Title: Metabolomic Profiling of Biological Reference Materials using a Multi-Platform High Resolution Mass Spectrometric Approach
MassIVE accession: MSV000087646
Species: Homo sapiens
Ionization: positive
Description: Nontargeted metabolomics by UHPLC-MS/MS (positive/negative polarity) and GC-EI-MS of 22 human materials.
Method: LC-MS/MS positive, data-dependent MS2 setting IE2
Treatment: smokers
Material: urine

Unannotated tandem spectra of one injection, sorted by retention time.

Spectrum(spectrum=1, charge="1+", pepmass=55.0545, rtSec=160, peak_mz=[51.023, 51.439, 53.003, 53.039, 55.055], I=[16, 10, 169, 355, 1000])

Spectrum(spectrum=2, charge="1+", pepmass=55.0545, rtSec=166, peak_mz=[53.003, 53.039, 55.055], I=[190, 382, 1000])

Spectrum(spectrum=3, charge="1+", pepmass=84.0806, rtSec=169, peak_mz=[56.050, 84.081], I=[1000, 777])

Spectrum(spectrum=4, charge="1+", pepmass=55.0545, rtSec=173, peak_mz=[51.023, 53.002, 53.039, 55.055], I=[27, 192, 396, 1000])

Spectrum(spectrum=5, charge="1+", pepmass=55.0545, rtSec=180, peak_mz=[51.023, 53.002, 53.039, 55.054], I=[19, 153, 384, 1000])

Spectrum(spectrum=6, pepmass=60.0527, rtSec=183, peak_mz=[58.037, 60.053], I=[10, 1000])

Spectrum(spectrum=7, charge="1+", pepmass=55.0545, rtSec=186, peak_mz=[51.023, 53.003, 53.014, 53.039, 55.055], I=[14, 151, 21, 370, 1000])

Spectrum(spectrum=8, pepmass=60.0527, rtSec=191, peak_mz=[60.045, 60.053, 60.081], I=[1000, 721, 820])

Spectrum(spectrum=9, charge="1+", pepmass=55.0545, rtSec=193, peak_mz=[51.023, 53.003, 53.039, 55.055], I=[15, 177, 396, 1000])

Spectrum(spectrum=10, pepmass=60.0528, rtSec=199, peak_mz=[51.164, 56.076, 60.053], I=[11, 9, 1000])

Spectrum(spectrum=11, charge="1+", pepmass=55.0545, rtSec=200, peak_mz=[51.023, 53.003, 53.039, 55.055], I=[15, 164, 398, 1000])

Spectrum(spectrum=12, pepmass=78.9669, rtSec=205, peak_mz=[53.002, 53.039, 55.018, 56.965, 59.049, 61.040, 63.944, 67.510, 76.515, 77.013, 78.967], I=[78, 49, 35, 402, 48, 124, 879, 86, 99, 18, 1000])

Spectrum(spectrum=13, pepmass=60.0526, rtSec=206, peak_mz=[60.045, 60.053, 60.081], I=[960, 978, 1000])

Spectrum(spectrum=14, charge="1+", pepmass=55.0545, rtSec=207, peak_mz=[51.023, 53.003, 53.039, 55.055], I=[13, 155, 353, 1000])

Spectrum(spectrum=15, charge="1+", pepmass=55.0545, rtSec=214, peak_mz=[53.003, 53.039, 55.055], I=[167, 333, 1000])

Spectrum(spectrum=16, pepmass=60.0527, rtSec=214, peak_mz=[60.045, 60.053, 60.081], I=[879, 1000, 927])

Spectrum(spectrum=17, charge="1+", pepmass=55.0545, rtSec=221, peak_mz=[51.023, 53.002, 53.039, 55.054], I=[19, 152, 386, 1000])

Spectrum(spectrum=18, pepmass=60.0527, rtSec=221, peak_mz=[54.006, 60.053], I=[10, 1000])

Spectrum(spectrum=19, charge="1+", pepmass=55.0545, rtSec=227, peak_mz=[51.023, 53.003, 53.014, 53.039, 55.055], I=[12, 137, 19, 330, 1000])

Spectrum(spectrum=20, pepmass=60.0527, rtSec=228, peak_mz=[60.045, 60.053, 60.081], I=[984, 1000, 852])

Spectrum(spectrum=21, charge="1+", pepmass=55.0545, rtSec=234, peak_mz=[50.179, 51.023, 53.002, 53.039, 55.054], I=[10, 11, 159, 383, 1000])

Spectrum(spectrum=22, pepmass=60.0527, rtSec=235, peak_mz=[60.045, 60.053, 60.081], I=[773, 1000, 810])

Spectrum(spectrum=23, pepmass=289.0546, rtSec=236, peak_mz=[70.920, 84.044, 113.023, 289.053], I=[67, 70, 1000, 109])

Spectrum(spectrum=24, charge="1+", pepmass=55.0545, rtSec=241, peak_mz=[51.023, 53.002, 53.039, 55.055], I=[9, 153, 356, 1000])

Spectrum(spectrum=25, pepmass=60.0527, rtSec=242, peak_mz=[54.006, 60.053], I=[9, 1000])

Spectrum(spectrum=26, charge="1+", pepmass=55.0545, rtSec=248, peak_mz=[51.023, 53.002, 53.039, 55.054], I=[17, 150, 397, 1000])

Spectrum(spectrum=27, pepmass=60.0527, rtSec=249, peak_mz=[54.006, 54.975, 60.053], I=[9, 7, 1000])

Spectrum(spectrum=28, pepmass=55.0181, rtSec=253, peak_mz=[51.023, 53.003, 53.039, 55.018], I=[46, 463, 1000, 204])

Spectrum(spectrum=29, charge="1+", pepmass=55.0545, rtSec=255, peak_mz=[51.023, 53.003, 53.039, 55.055], I=[20, 152, 394, 1000])

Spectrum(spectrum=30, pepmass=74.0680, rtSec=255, peak_mz=[54.042, 55.935, 56.050, 56.058, 57.034, 57.045, 74.068], I=[25, 32, 218, 1000, 84, 64, 253])

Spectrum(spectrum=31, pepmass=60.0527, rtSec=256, peak_mz=[54.006, 60.053], I=[12, 1000])

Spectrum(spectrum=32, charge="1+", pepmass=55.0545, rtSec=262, peak_mz=[51.023, 53.003, 53.039, 55.055], I=[12, 174, 367, 1000])

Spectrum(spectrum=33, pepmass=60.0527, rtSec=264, peak_mz=[52.023, 58.037, 60.053], I=[7, 8, 1000])

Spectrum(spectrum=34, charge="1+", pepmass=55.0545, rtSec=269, peak_mz=[51.023, 53.002, 53.039, 55.054], I=[15, 158, 375, 1000])

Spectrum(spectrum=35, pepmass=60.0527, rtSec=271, peak_mz=[60.045, 60.053, 60.081], I=[625, 1000, 599])

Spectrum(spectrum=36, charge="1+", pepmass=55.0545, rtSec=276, peak_mz=[51.023, 53.003, 53.039, 55.055], I=[19, 144, 342, 1000])

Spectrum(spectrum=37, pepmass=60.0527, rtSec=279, peak_mz=[54.006, 60.053], I=[10, 1000])

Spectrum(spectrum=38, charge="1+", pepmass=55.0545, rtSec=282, peak_mz=[51.023, 53.003, 53.039, 55.055], I=[14, 153, 390, 1000])

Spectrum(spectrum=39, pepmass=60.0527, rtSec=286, peak_mz=[51.022, 54.006, 60.053], I=[8, 9, 1000])

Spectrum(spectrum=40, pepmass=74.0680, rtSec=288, peak_mz=[54.042, 55.935, 56.050, 56.058, 57.034, 57.045, 74.068], I=[26, 32, 170, 1000, 73, 35, 294])

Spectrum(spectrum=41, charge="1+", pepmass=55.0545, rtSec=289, peak_mz=[51.023, 53.002, 53.039, 55.054], I=[20, 159, 331, 1000])

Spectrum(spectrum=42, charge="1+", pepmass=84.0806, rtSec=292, peak_mz=[56.050, 84.081], I=[1000, 535])

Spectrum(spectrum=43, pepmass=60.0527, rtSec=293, peak_mz=[54.006, 60.053], I=[22, 1000])

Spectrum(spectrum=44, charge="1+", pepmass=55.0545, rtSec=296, peak_mz=[51.023, 53.002, 53.039, 55.054], I=[16, 167, 353, 1000])

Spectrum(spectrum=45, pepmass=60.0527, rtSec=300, peak_mz=[59.930, 60.045, 60.053, 60.081], I=[7, 497, 1000, 568])

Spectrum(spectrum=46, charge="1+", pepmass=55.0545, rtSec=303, peak_mz=[51.023, 53.003, 53.039, 55.055], I=[17, 157, 368, 1000])

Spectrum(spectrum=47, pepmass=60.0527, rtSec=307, peak_mz=[54.006, 60.053], I=[13, 1000])

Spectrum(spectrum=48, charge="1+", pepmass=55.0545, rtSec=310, peak_mz=[51.023, 53.003, 53.039, 55.055], I=[26, 151, 362, 1000])

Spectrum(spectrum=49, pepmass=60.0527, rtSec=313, peak_mz=[54.006, 60.053], I=[10, 1000])

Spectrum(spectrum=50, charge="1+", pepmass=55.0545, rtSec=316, peak_mz=[51.023, 53.003, 53.039, 55.055], I=[14, 189, 344, 1000])

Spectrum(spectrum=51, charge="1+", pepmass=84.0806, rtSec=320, peak_mz=[56.050, 84.081], I=[1000, 644])
